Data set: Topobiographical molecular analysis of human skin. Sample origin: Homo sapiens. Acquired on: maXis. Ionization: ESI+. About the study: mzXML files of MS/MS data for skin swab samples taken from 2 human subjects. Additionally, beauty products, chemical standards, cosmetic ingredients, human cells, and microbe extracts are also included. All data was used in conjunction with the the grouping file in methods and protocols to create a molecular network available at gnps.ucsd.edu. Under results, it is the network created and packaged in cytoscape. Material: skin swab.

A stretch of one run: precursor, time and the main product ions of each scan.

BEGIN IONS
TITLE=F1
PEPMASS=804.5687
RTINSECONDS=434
133.0861 28
285.2729 14
286.2783 15
293.1776 21
311.1896 19
459.2853 14
547.3998 18
548.4287 14
787.5763 100
788.5773 32
END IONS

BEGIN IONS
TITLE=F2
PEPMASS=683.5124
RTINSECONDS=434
282.2717 5
338.1046 9
349.2668 7
353.2638 100
354.2657 20
355.2667 8
366.1367 12
509.3265 5
669.4567 5
681.4232 6
END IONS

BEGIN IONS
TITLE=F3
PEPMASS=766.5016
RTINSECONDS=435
224.0819 34
285.2893 33
337.1006 36
358.8889 37
411.3672 41
467.3447 31
717.4326 41
762.5782 100
763.5894 57
764.5401 40
END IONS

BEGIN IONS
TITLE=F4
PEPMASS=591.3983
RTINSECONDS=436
105.0648 4
157.0990 4
253.1947 3
411.3603 100
412.3635 36
413.3705 8
429.3701 16
430.3716 4
431.3763 3
589.4062 3
END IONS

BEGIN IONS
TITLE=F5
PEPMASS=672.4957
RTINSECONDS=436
133.0847 12
177.1078 9
285.2755 9
309.1898 13
329.3022 12
353.2194 7
459.2759 12
655.4967 100
656.5019 36
657.5063 12
END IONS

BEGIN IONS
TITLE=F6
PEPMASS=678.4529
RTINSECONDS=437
121.0971 8
283.2647 5
307.2641 7
337.1028 59
338.1052 13
365.1346 100
366.1372 31
658.5001 6
674.5309 17
675.5375 7
END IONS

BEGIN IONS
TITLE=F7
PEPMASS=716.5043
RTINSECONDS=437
97.1027 73
184.0804 70
255.2251 73
298.7321 75
447.1552 70
663.4810 78
679.4671 70
699.5188 100
700.5268 92
713.4629 88
END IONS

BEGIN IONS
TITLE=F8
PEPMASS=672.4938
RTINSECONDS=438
133.0840 40
163.0762 44
265.1603 21
315.1178 19
365.1401 28
437.3674 19
459.2722 29
655.4944 100
656.5020 64
657.5018 22
END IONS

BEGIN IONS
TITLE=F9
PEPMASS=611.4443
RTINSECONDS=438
133.0843 100
177.1097 78
221.1369 47
241.2519 28
267.1519 35
285.2748 63
309.1858 30
337.1013 28
415.2574 39
431.3882 42
END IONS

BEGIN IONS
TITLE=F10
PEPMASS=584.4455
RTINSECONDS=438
133.0850 18
177.1098 10
221.1365 8
285.2764 17
329.2996 9
371.2259 18
567.4449 100
568.4494 28
581.3690 26
582.3659 21
END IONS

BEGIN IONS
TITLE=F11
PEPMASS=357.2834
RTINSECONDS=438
105.0321 50
121.0981 6
149.0603 5
153.1268 6
163.0734 100
164.0760 6
247.1150 6
265.2509 6
339.2872 11
355.2697 13
END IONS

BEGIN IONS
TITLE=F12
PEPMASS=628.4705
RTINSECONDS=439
133.0832 32
177.1094 32
221.1429 23
285.2773 43
309.1897 20
411.3593 21
567.4438 37
611.4726 100
612.4722 52
613.4739 25
END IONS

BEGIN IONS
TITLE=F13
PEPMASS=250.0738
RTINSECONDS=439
105.0317 8
176.0599 12
177.0653 7
178.0730 4
202.0637 5
203.0704 21
204.0783 16
205.0820 5
232.0739 100
233.0769 16
END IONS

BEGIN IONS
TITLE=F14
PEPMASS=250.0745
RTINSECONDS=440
105.0320 8
176.0606 18
177.0677 6
178.0766 6
202.0647 5
203.0719 25
204.0784 21
205.0810 5
232.0744 100
233.0778 18
END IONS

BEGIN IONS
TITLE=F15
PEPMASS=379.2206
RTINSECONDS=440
105.0320 3
176.0622 4
177.0673 6
203.0711 11
204.0793 21
205.0796 5
232.0743 32
233.0766 6
250.0853 100
251.0888 16
END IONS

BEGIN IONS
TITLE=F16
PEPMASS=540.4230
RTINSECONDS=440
133.0843 15
177.1111 8
221.1362 9
241.2501 4
285.2773 11
327.1991 18
329.3050 9
523.4191 100
524.4224 32
525.4249 5
END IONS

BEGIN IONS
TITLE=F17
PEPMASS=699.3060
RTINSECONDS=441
105.0318 14
111.0445 6
123.0428 6
177.0889 44
178.0927 8
337.1030 100
338.1071 15
377.1949 35
378.1964 7
577.3039 7
END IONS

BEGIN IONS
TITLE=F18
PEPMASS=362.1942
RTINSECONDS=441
105.0325 24
163.0740 97
164.0781 15
176.0616 12
177.0667 21
203.0706 24
204.0781 20
232.0742 59
233.0766 14
250.0856 100
END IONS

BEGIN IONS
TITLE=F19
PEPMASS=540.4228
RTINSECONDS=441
133.0850 13
177.1108 18
221.1362 12
285.2776 14
327.1992 16
328.2049 6
329.3028 10
523.4174 100
524.4232 31
525.4255 7
END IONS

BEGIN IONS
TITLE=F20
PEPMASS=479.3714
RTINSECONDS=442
133.0855 66
177.1109 59
195.1202 18
221.1343 19
239.1432 15
242.2575 15
269.2438 18
283.1739 100
285.2761 61
391.3378 18
END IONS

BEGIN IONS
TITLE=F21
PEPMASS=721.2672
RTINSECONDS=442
105.0329 100
125.0962 33
177.0882 76
178.0919 48
232.0715 44
337.0962 48
365.1329 85
665.3894 43
717.4578 39
718.4561 39
END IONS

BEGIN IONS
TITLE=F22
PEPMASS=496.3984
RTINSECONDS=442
133.0847 20
177.1110 13
178.1147 3
221.1370 5
283.1736 22
285.2770 12
329.3033 6
479.3934 100
480.3952 26
481.3969 5
END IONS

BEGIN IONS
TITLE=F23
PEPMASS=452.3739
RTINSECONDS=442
133.0854 14
177.1101 6
197.2238 4
221.1375 4
239.1473 27
285.2787 9
329.3042 4
435.3667 100
436.3708 25
437.3719 5
END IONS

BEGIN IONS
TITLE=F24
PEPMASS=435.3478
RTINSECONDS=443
133.0836 88
135.0885 17
141.1629 18
151.0939 16
177.1108 62
197.2237 17
239.1479 100
241.2490 18
285.2773 28
391.3404 16
END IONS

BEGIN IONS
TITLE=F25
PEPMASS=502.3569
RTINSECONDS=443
140.1109 76
224.1772 82
227.1299 94
248.9404 70
255.1235 79
262.1511 100
267.1514 70
339.2428 70
367.2078 73
413.0222 79
END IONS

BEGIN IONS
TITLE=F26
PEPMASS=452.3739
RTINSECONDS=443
133.0853 16
177.1105 8
197.2247 3
239.1473 29
240.1514 3
285.2783 8
329.3036 4
435.3670 100
436.3690 30
437.3711 5
END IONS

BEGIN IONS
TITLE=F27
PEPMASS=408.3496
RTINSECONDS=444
133.0848 17
151.0944 3
177.1104 11
195.1212 41
196.1242 4
197.2246 5
285.2761 6
391.3404 100
392.3441 30
393.3476 6
END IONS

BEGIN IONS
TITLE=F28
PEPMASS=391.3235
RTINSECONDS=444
127.1446 8
133.0855 46
141.1623 12
177.1099 27
195.1214 100
196.1217 15
197.2260 11
251.0474 18
252.0495 9
285.2740 11
END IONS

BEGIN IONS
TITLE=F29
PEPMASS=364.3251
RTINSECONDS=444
133.0847 24
141.1615 3
151.0956 100
152.0986 10
198.2261 4
241.2520 4
285.2770 4
347.3139 59
348.3168 13
349.3195 4
END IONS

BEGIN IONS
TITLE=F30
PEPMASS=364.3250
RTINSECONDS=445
107.0686 3
127.1489 3
133.0848 25
151.0953 100
152.0978 6
197.2252 3
285.2779 8
286.2763 3
347.3140 71
348.3182 19
END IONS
